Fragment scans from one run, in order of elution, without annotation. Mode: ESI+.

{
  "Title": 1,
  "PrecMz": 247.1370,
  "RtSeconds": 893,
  "peaks": [[83.066,54],[107.067,41],[124.089,999],[125.083,60],[125.094,128],[141.013,82],[148.087,190],[149.089,33],[165.118,79],[200.143,32],[201.057,49],[202.053,66],[207.033,185],[219.096,40]]
}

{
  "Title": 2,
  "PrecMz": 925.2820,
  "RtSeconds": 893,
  "peaks": [[253.099,148],[355.066,172],[355.079,380],[356.068,121],[357.064,214],[371.104,999],[372.103,432],[429.093,434],[430.090,294],[430.107,132],[431.089,267],[445.123,514],[447.110,117],[808.041,113]]
}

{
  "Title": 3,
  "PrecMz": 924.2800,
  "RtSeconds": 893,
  "peaks": [[281.055,126],[281.066,54],[355.072,519],[356.067,123],[371.105,999],[372.091,88],[372.109,200],[429.091,448],[430.086,81],[445.121,275],[445.144,132],[446.113,89],[504.125,58],[520.151,64]]
}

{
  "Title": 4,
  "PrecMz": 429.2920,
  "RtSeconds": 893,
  "peaks": [[122.922,456],[161.020,521],[179.068,434],[203.056,478],[233.119,825],[245.124,521],[283.995,999],[317.144,478],[339.193,413],[421.175,543],[429.290,434]]
}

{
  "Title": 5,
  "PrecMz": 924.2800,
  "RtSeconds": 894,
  "peaks": [[281.060,136],[341.023,105],[355.068,346],[356.069,224],[371.104,999],[372.095,93],[372.109,167],[372.123,122],[429.097,681],[430.097,283],[445.122,439],[445.133,162],[446.112,120],[446.130,110]]
}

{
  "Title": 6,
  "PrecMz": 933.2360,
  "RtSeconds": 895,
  "peaks": [[309.038,10],[337.277,12],[576.949,12],[732.342,16],[749.742,21],[802.581,12],[880.749,10],[888.126,13],[888.591,9],[915.771,11],[933.228,999]]
}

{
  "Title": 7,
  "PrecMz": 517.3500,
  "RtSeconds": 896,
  "peaks": [[147.062,713],[189.054,785],[189.070,892],[203.066,999],[219.133,927],[281.049,749],[456.339,678]]
}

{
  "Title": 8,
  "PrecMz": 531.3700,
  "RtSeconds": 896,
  "peaks": [[80.946,520],[243.945,439],[329.137,500],[329.922,400],[343.146,999],[447.108,879],[447.225,420],[473.321,600],[485.304,360],[490.951,600],[519.258,700]]
}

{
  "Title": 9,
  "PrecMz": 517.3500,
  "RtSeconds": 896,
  "peaks": [[184.889,837],[273.144,486],[281.046,486],[281.064,837],[307.015,999]]
}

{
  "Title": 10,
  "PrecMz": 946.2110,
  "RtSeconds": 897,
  "peaks": [[186.127,103],[217.949,76],[377.228,93],[651.870,62],[737.241,69],[889.158,93],[899.722,65],[946.205,999]]
}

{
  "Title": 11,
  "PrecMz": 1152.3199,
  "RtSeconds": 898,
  "peaks": [[149.065,609],[389.206,439],[431.088,999],[447.133,512],[449.122,512],[690.954,585],[887.069,512],[1106.875,585]]
}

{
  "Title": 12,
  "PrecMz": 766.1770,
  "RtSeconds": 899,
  "peaks": [[305.202,66],[389.246,53],[465.174,50],[569.460,84],[577.541,61],[598.348,66],[626.935,63],[708.086,58],[766.183,999]]
}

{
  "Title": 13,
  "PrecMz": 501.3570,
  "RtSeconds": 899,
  "peaks": [[133.086,409],[135.075,454],[211.036,613],[290.090,409],[295.170,409],[295.179,409],[333.092,999],[399.004,522]]
}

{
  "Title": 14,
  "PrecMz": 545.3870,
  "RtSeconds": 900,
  "peaks": [[100.075,963],[123.042,714],[133.085,678],[241.121,785],[387.072,714],[391.192,785],[426.274,642],[518.269,749],[535.572,999]]
}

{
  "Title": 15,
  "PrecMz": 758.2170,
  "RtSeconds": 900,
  "peaks": [[207.031,53],[221.086,142],[281.053,999],[282.052,105],[295.105,40],[341.020,178],[355.071,260],[356.072,59],[415.034,120],[429.092,372],[430.090,170],[503.111,533],[504.103,71],[504.119,147]]
}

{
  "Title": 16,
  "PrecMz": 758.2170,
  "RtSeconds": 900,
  "peaks": [[147.067,54],[207.032,67],[221.087,219],[281.052,999],[282.054,160],[341.018,154],[342.029,50],[355.071,246],[356.070,62],[415.044,129],[429.089,347],[430.093,166],[503.112,536],[504.110,215]]
}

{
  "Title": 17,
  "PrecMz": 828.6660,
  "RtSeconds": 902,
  "peaks": [[215.077,61],[227.033,47],[278.176,47],[319.231,66],[412.954,74],[531.399,49],[544.545,49],[631.767,54],[651.003,51],[654.329,51],[661.304,61],[770.985,69],[785.493,51],[828.666,999]]
}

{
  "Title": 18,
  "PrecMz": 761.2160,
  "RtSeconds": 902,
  "peaks": [[221.086,232],[223.080,261],[281.050,999],[282.056,329],[283.049,741],[283.063,473],[284.051,285],[342.019,320],[417.024,179],[417.041,235],[431.091,563],[504.115,217],[506.102,457],[506.121,203]]
}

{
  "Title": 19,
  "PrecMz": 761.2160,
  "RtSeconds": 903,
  "peaks": [[221.083,515],[281.051,999],[282.050,750],[282.062,659],[283.048,931],[283.062,425],[357.075,369],[429.082,468],[431.082,444],[505.098,265],[506.108,580],[507.103,473],[744.221,261],[761.223,460]]
}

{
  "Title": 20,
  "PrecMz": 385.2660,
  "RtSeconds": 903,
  "peaks": [[74.097,500],[124.080,999],[187.113,359],[189.056,419],[231.067,619],[259.100,399],[265.144,379],[301.115,459],[367.155,359]]
}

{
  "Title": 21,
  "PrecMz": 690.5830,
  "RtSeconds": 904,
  "peaks": [[95.094,383],[241.208,999],[353.073,553],[505.360,404],[539.189,425],[601.263,404],[605.433,447],[614.560,638],[619.817,510],[655.550,404],[663.426,425]]
}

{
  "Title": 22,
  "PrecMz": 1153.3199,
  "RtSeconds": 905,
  "peaks": [[605.719,243],[936.957,235],[1020.185,200],[1075.008,178],[1131.101,150],[1153.320,999]]
}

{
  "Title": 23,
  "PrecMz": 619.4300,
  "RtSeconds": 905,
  "peaks": [[98.987,307],[203.063,292],[326.036,999],[390.035,338],[451.232,307],[529.479,430],[536.977,307]]
}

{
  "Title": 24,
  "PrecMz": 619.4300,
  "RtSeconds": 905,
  "peaks": [[120.979,851],[383.115,740],[487.301,999],[536.952,666]]
}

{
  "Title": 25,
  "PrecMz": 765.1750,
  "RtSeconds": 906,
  "peaks": [[253.292,39],[255.221,33],[281.054,28],[313.130,39],[387.197,30],[396.899,30],[434.396,46],[467.367,31],[569.446,37],[631.386,57],[721.415,31],[729.477,33],[763.245,30],[765.177,999]]
}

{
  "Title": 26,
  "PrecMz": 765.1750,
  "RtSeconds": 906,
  "peaks": [[147.129,145],[358.062,48],[372.371,67],[434.090,62],[467.372,54],[494.054,62],[577.427,70],[691.507,158],[720.230,75],[750.561,54],[765.182,999]]
}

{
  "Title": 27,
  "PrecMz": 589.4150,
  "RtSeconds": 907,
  "peaks": [[200.938,999],[315.933,935],[416.300,677],[471.242,580],[532.388,613]]
}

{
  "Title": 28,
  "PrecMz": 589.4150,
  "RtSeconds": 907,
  "peaks": [[296.150,171],[337.139,390],[396.749,323],[437.112,200],[549.294,200],[562.209,190],[572.153,999],[579.293,171]]
}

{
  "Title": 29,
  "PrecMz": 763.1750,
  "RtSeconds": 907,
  "peaks": [[149.071,912],[282.063,391],[328.969,228],[409.775,999],[433.102,282],[496.310,217],[506.112,217],[540.915,304],[554.358,304],[638.828,304],[657.053,348],[663.974,293],[690.520,261],[748.730,228]]
}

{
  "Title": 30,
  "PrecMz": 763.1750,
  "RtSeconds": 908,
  "peaks": [[223.079,32],[224.094,71],[233.179,36],[431.087,39],[507.109,36],[507.132,34],[508.081,31],[509.106,37],[511.328,45],[637.229,32],[669.448,37],[670.497,58],[720.004,40],[763.183,999]]
}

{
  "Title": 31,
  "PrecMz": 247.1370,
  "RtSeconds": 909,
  "peaks": [[83.057,87],[107.064,214],[124.085,999],[124.092,716],[125.092,33],[147.083,36],[148.082,105],[148.093,111],[165.117,170],[175.124,33],[192.110,34],[201.059,43],[206.083,58],[207.038,63]]
}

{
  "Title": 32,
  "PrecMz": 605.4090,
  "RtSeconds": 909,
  "peaks": [[177.116,787],[235.018,999],[239.156,787],[251.277,575],[341.106,696],[379.188,545],[522.957,545],[523.781,545],[594.955,545]]
}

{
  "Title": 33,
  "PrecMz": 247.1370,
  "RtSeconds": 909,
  "peaks": [[72.045,26],[83.065,31],[107.062,100],[124.087,999],[125.090,139],[141.009,25],[142.018,30],[148.090,132],[149.084,31],[165.121,64],[165.136,28],[207.016,29],[207.028,28],[207.042,28]]
}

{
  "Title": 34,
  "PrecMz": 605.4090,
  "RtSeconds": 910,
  "peaks": [[178.132,703],[199.146,777],[239.141,666],[350.154,814],[354.972,703],[399.261,962],[436.227,999],[437.007,703],[439.305,777],[521.294,740]]
}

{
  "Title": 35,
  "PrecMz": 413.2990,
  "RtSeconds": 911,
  "peaks": [[117.030,999],[279.095,524],[306.241,924],[373.181,574]]
}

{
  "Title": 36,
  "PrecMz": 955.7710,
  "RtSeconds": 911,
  "peaks": [[173.110,48],[369.214,48],[417.287,67],[657.520,53],[677.543,48],[813.988,67],[845.563,59],[846.966,53],[847.944,59],[871.179,56],[871.931,91],[951.641,48],[955.777,999]]
}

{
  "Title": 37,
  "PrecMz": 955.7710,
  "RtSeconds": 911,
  "peaks": [[173.153,24],[214.157,27],[233.169,24],[305.214,55],[357.217,69],[611.407,30],[657.521,26],[674.361,38],[871.901,24],[910.897,24],[946.204,34],[955.764,999]]
}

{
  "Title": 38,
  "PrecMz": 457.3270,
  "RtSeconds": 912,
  "peaks": [[203.037,999],[213.052,298],[233.171,761],[355.179,268],[373.177,298],[373.223,328],[412.161,388],[413.135,268],[443.191,492]]
}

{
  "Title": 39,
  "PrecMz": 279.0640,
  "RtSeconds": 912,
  "peaks": [[201.048,999],[202.054,126]]
}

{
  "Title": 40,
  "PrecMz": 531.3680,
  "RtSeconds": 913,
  "peaks": [[107.965,999],[133.062,444],[194.151,622],[217.051,444],[267.110,755],[301.147,511],[333.173,600],[452.344,999]]
}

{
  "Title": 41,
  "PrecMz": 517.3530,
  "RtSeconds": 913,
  "peaks": [[203.062,799],[233.113,959],[285.090,959],[332.110,719],[343.106,999],[477.258,719]]
}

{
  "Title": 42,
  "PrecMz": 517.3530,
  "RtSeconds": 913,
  "peaks": [[207.094,640],[231.123,487],[281.056,768],[445.897,512],[462.255,999],[477.236,461]]
}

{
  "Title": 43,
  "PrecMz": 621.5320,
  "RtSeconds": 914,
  "peaks": [[164.920,261],[225.117,261],[234.892,290],[327.324,999],[395.008,304],[463.313,362]]
}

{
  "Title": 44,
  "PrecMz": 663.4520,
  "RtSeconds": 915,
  "peaks": [[93.071,567],[276.126,999],[386.281,675],[417.349,756],[495.291,675],[551.327,486],[552.330,486],[552.346,567],[607.405,513],[608.175,621],[636.385,486]]
}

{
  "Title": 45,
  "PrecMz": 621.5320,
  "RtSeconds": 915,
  "peaks": [[120.996,80],[389.257,54],[411.239,51],[415.776,48],[514.995,110],[595.477,91],[621.539,999]]
}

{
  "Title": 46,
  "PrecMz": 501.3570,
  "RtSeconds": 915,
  "peaks": [[161.099,580],[168.973,806],[223.141,773],[295.173,999],[395.055,902],[494.142,580]]
}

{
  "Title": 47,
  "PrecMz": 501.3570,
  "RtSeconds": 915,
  "peaks": [[163.003,224],[217.189,118],[295.176,277],[305.151,136],[306.933,195],[331.175,118],[379.786,106],[401.111,148],[455.299,142],[501.364,999]]
}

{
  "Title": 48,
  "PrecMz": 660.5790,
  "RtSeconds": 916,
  "peaks": [[377.061,339],[492.273,961],[633.367,999]]
}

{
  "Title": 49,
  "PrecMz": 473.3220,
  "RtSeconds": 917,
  "peaks": [[144.087,719],[175.959,350],[285.046,456],[297.292,946],[313.178,315],[319.931,350],[391.020,999],[446.220,386]]
}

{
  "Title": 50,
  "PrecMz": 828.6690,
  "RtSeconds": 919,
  "peaks": [[285.062,90],[362.121,116],[574.411,86],[743.518,82],[755.366,95],[786.787,86],[828.658,999]]
}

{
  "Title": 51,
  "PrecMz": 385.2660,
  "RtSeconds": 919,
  "peaks": [[138.061,633],[184.975,600],[217.120,799],[249.106,900],[345.195,999]]
}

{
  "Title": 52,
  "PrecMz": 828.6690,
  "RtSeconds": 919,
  "peaks": [[341.797,27],[405.189,37],[509.964,27],[596.320,27],[744.641,31],[828.672,999]]
}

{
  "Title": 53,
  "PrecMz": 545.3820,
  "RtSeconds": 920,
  "peaks": [[224.029,860],[296.018,558],[317.144,511],[361.104,813],[445.287,999],[499.350,929]]
}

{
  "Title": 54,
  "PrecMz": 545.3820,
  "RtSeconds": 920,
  "peaks": [[189.014,351],[230.128,999],[239.157,462],[242.872,333],[273.106,462],[321.845,814],[385.199,444],[532.146,795]]
}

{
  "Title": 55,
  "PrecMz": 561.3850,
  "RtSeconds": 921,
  "peaks": [[261.159,961],[277.103,999],[314.156,768],[427.947,961],[435.056,922],[443.171,692],[464.549,845]]
}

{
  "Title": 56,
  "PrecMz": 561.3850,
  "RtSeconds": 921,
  "peaks": [[175.954,423],[195.122,365],[295.130,500],[295.188,346],[307.034,442],[333.175,346],[345.026,384],[358.072,346],[431.254,692],[439.809,346],[471.222,999]]
}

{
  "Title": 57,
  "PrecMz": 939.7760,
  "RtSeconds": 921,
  "peaks": [[175.109,78],[231.102,92],[349.076,100],[372.089,152],[531.375,96],[667.932,74],[744.505,85],[824.729,67],[879.826,81],[939.769,999]]
}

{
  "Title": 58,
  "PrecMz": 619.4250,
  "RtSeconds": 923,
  "peaks": [[165.053,791],[210.964,791],[234.118,999],[336.152,874],[578.976,833]]
}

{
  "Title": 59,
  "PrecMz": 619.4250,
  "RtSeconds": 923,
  "peaks": [[217.044,545],[254.081,847],[263.002,636],[313.031,605],[351.228,999],[602.589,575]]
}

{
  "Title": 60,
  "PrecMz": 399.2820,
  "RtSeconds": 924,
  "peaks": [[137.066,935],[151.111,580],[192.107,999],[230.164,935],[271.169,580],[279.094,645],[285.061,580],[315.119,580],[331.151,709]]
}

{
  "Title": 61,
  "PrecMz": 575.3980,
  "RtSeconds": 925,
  "peaks": [[147.090,400],[228.949,777],[325.195,510],[466.683,644],[535.401,999]]
}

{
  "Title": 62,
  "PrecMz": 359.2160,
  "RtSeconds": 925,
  "peaks": [[100.072,488],[151.070,400],[187.020,910],[217.053,622],[237.120,999],[268.305,422],[319.048,422],[319.231,555]]
}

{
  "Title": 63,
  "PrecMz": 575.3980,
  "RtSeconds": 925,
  "peaks": [[337.155,962],[407.039,999],[442.100,888],[516.372,666],[521.609,703],[533.379,925]]
}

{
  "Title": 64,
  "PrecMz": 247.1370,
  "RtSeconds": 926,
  "peaks": [[100.082,33],[124.087,999],[124.095,272],[125.095,61],[141.014,23],[148.087,155],[148.093,90],[165.110,64],[187.095,21],[201.040,38],[219.066,24],[233.099,25]]
}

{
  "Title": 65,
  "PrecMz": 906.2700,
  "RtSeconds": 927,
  "peaks": [[176.028,89],[222.084,111],[281.039,191],[281.050,162],[355.072,270],[429.097,999],[430.092,240],[458.004,86],[477.344,111],[503.113,148],[651.153,92],[807.701,194],[844.373,101],[906.283,343]]
}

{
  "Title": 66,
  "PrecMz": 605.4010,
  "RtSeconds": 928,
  "peaks": [[107.969,560],[265.143,440],[265.166,999],[385.185,360],[523.938,400]]
}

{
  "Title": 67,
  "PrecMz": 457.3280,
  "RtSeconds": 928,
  "peaks": [[247.258,580],[273.143,967],[289.158,838],[342.143,741],[376.033,805],[384.083,676],[416.981,999]]
}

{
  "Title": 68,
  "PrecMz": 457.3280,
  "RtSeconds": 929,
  "peaks": [[175.107,821],[182.991,856],[189.050,821],[213.220,785],[299.155,678],[412.052,999]]
}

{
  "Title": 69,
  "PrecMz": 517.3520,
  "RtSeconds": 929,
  "peaks": [[220.144,839],[462.236,999],[500.378,879]]
}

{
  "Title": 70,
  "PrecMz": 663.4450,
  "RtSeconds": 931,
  "peaks": [[113.088,140],[280.270,75],[294.044,84],[298.286,200],[359.321,56],[384.390,84],[426.399,109],[439.207,160],[495.272,342],[551.330,851],[552.340,111],[607.394,999],[608.390,455],[612.985,51]]
}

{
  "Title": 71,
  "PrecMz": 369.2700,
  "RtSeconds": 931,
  "peaks": [[119.085,758],[158.972,758],[177.095,999],[193.098,655],[197.077,620],[287.100,723],[328.187,689]]
}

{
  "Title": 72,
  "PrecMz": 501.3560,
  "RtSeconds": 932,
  "peaks": [[135.079,351],[191.103,351],[207.070,420],[248.168,316],[295.165,351],[295.180,999],[389.155,351],[475.290,526],[484.284,333]]
}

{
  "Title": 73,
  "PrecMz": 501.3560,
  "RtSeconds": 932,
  "peaks": [[148.096,344],[153.050,163],[167.053,326],[217.038,163],[295.181,646],[349.041,362],[357.173,199],[441.158,263],[501.349,999]]
}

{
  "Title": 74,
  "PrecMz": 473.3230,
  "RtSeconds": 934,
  "peaks": [[161.024,624],[200.081,780],[208.099,562],[215.137,562],[258.206,843],[260.130,593],[269.034,999],[271.815,655],[286.996,811],[305.135,655],[416.059,562],[447.260,749]]
}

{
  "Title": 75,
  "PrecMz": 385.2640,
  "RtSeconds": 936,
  "peaks": [[99.046,217],[107.966,999],[181.086,277],[209.091,349],[245.096,217],[259.093,253]]
}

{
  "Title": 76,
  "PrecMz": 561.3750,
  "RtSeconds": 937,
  "peaks": [[224.242,682],[325.020,512],[411.064,439],[414.702,731],[517.324,999]]
}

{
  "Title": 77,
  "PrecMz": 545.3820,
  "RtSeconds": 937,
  "peaks": [[103.015,428],[119.955,257],[189.053,657],[220.058,257],[404.068,328],[420.156,257],[427.246,285],[473.218,328],[500.263,271],[517.300,999]]
}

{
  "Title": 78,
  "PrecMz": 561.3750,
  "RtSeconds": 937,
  "peaks": [[195.127,450],[303.230,624],[346.221,450],[364.173,500],[410.400,450],[415.208,999],[463.189,600]]
}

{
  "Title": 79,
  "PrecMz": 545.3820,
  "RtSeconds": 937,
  "peaks": [[163.008,620],[213.007,724],[270.898,655],[349.176,689],[362.062,689],[423.219,999]]
}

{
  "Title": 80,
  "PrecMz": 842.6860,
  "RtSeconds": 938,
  "peaks": [[171.098,56],[184.985,48],[271.921,48],[454.863,78],[586.451,59],[655.248,48],[842.687,999]]
}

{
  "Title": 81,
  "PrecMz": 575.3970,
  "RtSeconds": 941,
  "peaks": [[253.079,922],[342.062,807],[446.235,999]]
}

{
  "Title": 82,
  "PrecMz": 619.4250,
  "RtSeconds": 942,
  "peaks": [[175.958,557],[332.013,461],[345.157,403],[384.352,346],[444.344,384],[534.287,999],[602.581,461]]
}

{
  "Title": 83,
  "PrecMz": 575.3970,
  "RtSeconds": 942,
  "peaks": [[161.136,39],[187.083,90],[287.118,61],[315.162,70],[361.882,42],[429.056,46],[575.404,999]]
}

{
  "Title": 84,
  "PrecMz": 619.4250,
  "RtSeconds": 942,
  "peaks": [[133.087,222],[161.097,95],[371.175,127],[423.103,113],[499.374,149],[561.484,81],[619.430,999]]
}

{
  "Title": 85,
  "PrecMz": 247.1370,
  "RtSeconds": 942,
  "peaks": [[83.056,69],[118.951,27],[124.082,271],[124.088,999],[125.082,26],[125.088,34],[125.097,119],[141.011,26],[148.083,43],[148.093,137],[149.098,28],[165.110,47],[165.123,85],[189.116,39]]
}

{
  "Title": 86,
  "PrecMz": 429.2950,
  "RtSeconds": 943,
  "peaks": [[90.982,999],[231.054,428],[272.098,452],[319.197,547],[389.391,428]]
}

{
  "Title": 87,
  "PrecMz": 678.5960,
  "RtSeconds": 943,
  "peaks": [[222.878,51],[365.087,69],[372.884,85],[419.118,43],[440.934,36],[574.492,43],[678.602,999]]
}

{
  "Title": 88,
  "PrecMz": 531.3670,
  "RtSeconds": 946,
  "peaks": [[158.962,999],[226.942,749],[306.142,833],[396.995,874]]
}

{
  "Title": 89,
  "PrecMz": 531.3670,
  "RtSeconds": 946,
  "peaks": [[179.116,819],[215.108,999],[379.135,500]]
}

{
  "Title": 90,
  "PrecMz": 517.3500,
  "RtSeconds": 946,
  "peaks": [[175.040,792],[187.073,689],[206.931,689],[268.921,792],[331.203,999],[405.170,689],[482.231,620]]
}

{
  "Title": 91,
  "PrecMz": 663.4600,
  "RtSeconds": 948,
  "peaks": [[87.047,100],[149.069,60],[222.959,77],[273.987,60],[370.046,74],[443.159,103],[495.256,63],[508.296,74],[551.344,154],[579.352,77],[607.373,57],[607.403,285],[608.400,177],[663.469,999]]
}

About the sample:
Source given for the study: cover crops
Preparation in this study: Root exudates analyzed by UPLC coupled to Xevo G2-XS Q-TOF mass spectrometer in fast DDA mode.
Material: root exudate
Project: CoverCrop RootExudates LCMS/MS DDA
Accession: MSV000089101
